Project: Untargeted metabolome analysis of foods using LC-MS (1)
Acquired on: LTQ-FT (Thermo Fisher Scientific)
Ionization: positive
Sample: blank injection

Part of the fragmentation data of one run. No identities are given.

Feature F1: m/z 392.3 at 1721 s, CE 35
149.1 (100) | 279.3 (62) | 149.9 (44) | 166.9 (39)
280.0 (16) | 375.5 (12) | 260.7 (12) | 114.0 (11)
206.1 (10) | 309.2 (9) | 161.3 (8) | 252.3 (8)
323.8 (8) | 329.3 (8) | 371.4 (8) | 361.0 (7)
321.7 (7) | 125.1 (6)

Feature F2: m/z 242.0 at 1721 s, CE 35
201.0 (100) | 200.4 (36) | 225.1 (17) | 171.4 (15)
224.0 (13) | 111.3 (12) | 83.0 (9) | 196.2 (7)
204.9 (6)

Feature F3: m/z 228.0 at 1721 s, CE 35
187.0 (100)

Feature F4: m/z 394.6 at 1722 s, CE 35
377.2 (100)

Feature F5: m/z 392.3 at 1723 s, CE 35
149.1 (100) | 347.4 (38) | 166.8 (37) | 311.1 (30)
261.8 (25) | 331.3 (21) | 280.1 (20) | 150.1 (10)
260.5 (9) | 375.3 (8)

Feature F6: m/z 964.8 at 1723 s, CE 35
918.8 (100) | 608.7 (46)

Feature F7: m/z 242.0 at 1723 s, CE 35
200.9 (100) | 224.0 (39) | 196.2 (16) | 205.2 (14)
196.8 (12) | 172.0 (8) | 136.1 (6) | 192.8 (5)
102.0 (3)

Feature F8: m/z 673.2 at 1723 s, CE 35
654.9 (100) | 611.9 (63) | 482.9 (52)

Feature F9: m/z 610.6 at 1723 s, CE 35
508.5 (100) | 266.9 (80) | 288.6 (44)

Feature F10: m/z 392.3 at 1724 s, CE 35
148.8 (100) | 278.4 (38) | 279.4 (33) | 346.1 (18)
371.3 (15) | 260.4 (13) | 280.2 (8) | 346.9 (5)

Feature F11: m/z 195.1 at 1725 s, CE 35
138.0 (100) | 153.9 (53) | 176.9 (30) | 132.8 (14)
150.9 (12) | 88.9 (11) | 180.1 (6) | 115.1 (4)
106.9 (4) | 139.2 (3) | 131.0 (3) | 148.8 (2)

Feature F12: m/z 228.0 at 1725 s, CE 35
187.0 (100) | 210.1 (30)

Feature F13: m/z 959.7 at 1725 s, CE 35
312.7 (100) | 888.0 (93)

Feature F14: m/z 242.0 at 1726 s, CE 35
201.0 (100) | 135.2 (21) | 194.6 (15)

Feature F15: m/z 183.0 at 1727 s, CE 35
141.9 (100)

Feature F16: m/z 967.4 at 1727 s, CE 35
410.7 (100)

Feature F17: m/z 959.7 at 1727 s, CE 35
696.2 (100)

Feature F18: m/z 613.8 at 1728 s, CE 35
586.3 (100) | 567.7 (19)

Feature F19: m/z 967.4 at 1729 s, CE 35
854.5 (100)

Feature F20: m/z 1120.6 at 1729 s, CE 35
605.2 (100)

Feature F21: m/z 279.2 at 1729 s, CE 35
204.7 (100) | 175.1 (34) | 261.3 (25) | 238.3 (16)
232.6 (6) | 230.8 (4)

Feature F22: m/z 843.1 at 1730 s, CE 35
653.5 (100) | 337.5 (59) | 743.3 (50) | 395.0 (50)
431.9 (29)

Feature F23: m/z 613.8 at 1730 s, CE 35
572.5 (100) | 613.8 (88) | 587.1 (71) | 523.8 (45)
560.1 (44) | 272.1 (34) | 596.8 (34) | 604.3 (24)
505.0 (22) | 373.7 (21) | 539.7 (20) | 567.9 (18)
415.3 (18) | 339.3 (15) | 585.8 (15) | 554.7 (12)

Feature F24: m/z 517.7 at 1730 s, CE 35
283.0 (100) | 470.8 (86) | 249.2 (21) | 484.0 (13)

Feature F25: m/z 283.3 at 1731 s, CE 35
265.3 (100) | 247.1 (21) | 133.0 (10) | 149.2 (9)
207.3 (9) | 135.2 (8) | 177.2 (8) | 164.7 (7)
224.5 (7) | 181.1 (6) | 241.2 (5) | 107.4 (5)
213.1 (4) | 150.9 (4) | 121.1 (4) | 283.1 (4)
249.0 (4) | 247.8 (3) | 267.1 (3) | 185.1 (3)
237.3 (3) | 111.2 (3)

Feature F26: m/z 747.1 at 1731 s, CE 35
726.2 (100) | 723.4 (57) | 541.9 (32) | 605.3 (30)
703.7 (15)

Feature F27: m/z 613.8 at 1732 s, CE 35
563.6 (100) | 500.3 (20)

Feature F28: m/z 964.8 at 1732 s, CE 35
940.3 (100) | 533.8 (34)

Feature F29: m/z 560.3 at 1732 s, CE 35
498.3 (100) | 419.6 (95) | 518.6 (82)

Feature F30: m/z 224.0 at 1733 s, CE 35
183.0 (100) | 207.2 (43) | 182.3 (17) | 200.9 (10)
206.1 (8) | 196.1 (5) | 179.0 (5) | 148.0 (5)
166.7 (3)

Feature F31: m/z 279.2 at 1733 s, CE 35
204.9 (100) | 166.9 (18) | 148.9 (11) | 261.0 (6)
238.0 (4) | 202.3 (4) | 252.0 (4) | 279.3 (4)
261.6 (4) | 152.9 (3) | 264.1 (3) | 237.0 (2)

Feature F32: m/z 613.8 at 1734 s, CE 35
532.0 (100)

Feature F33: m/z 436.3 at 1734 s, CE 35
392.2 (100) | 299.0 (28) | 397.0 (24) | 390.9 (20)
151.7 (11) | 279.8 (5)

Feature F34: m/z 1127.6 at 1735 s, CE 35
998.3 (100) | 895.8 (62)

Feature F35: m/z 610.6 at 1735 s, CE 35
336.9 (100)

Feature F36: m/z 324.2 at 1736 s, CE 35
268.2 (100)

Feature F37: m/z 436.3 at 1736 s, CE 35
391.2 (100) | 390.5 (22) | 260.4 (20) | 408.4 (11)
392.9 (11) | 395.0 (5) | 148.9 (5) | 233.1 (4)

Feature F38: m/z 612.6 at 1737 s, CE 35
603.4 (100) | 595.4 (85) | 504.9 (58)

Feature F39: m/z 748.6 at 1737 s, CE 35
543.8 (100)

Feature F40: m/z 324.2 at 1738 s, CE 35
268.2 (100) | 212.1 (3)

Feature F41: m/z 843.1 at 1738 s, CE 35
822.6 (100)

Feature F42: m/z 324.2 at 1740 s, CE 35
268.2 (100)

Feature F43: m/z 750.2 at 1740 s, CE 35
512.4 (100)

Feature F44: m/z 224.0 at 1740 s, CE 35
183.0 (100) | 178.3 (61) | 207.1 (61) | 181.9 (52)
107.2 (10)

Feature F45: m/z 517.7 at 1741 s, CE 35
467.9 (100) | 498.2 (48) | 494.8 (33) | 405.2 (16)

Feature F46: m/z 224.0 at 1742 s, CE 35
207.2 (100) | 183.0 (64) | 57.2 (21) | 200.9 (17)
128.7 (17) | 205.8 (15)

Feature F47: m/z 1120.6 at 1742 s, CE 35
732.9 (100) | 989.7 (80)

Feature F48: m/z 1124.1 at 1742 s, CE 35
651.3 (100)

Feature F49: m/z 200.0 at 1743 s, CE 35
159.0 (100) | 139.4 (4) | 157.0 (3) | 74.0 (3)
124.0 (2)

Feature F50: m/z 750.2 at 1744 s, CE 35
575.1 (100) | 450.7 (100)

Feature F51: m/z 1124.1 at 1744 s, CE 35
893.0 (100) | 1051.8 (87) | 880.2 (41) | 330.0 (17)

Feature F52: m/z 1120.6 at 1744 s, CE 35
298.7 (100) | 1036.2 (50)

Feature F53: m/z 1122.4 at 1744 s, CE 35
1122.3 (100) | 727.1 (62) | 890.2 (31) | 987.9 (29)
990.4 (28) | 878.2 (26) | 778.9 (23) | 555.1 (17)

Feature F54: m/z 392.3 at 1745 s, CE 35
280.3 (100) | 279.1 (40) | 149.1 (25) | 167.3 (24)
262.0 (10)

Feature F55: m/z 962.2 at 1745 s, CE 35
736.4 (100) | 849.0 (67) | 646.1 (66)

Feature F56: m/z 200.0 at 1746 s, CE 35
159.0 (100)

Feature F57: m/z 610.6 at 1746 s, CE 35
251.2 (100)

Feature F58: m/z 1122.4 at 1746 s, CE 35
990.0 (100) | 1122.2 (42) | 879.0 (15) | 777.9 (12)

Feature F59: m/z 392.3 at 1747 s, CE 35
279.1 (100) | 149.0 (56) | 280.1 (50) | 346.0 (45)
167.9 (44) | 351.0 (33) | 262.0 (31) | 374.2 (11)

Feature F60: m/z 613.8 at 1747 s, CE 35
271.2 (100)

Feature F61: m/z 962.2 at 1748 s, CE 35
701.3 (100) | 567.2 (59) | 942.2 (43)

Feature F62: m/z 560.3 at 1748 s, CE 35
518.5 (100) | 545.0 (64) | 500.7 (44) | 543.3 (43)
541.7 (26)

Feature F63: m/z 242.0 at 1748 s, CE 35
201.0 (100) | 224.2 (69) | 199.2 (58) | 223.1 (28)
172.0 (20) | 226.6 (10)
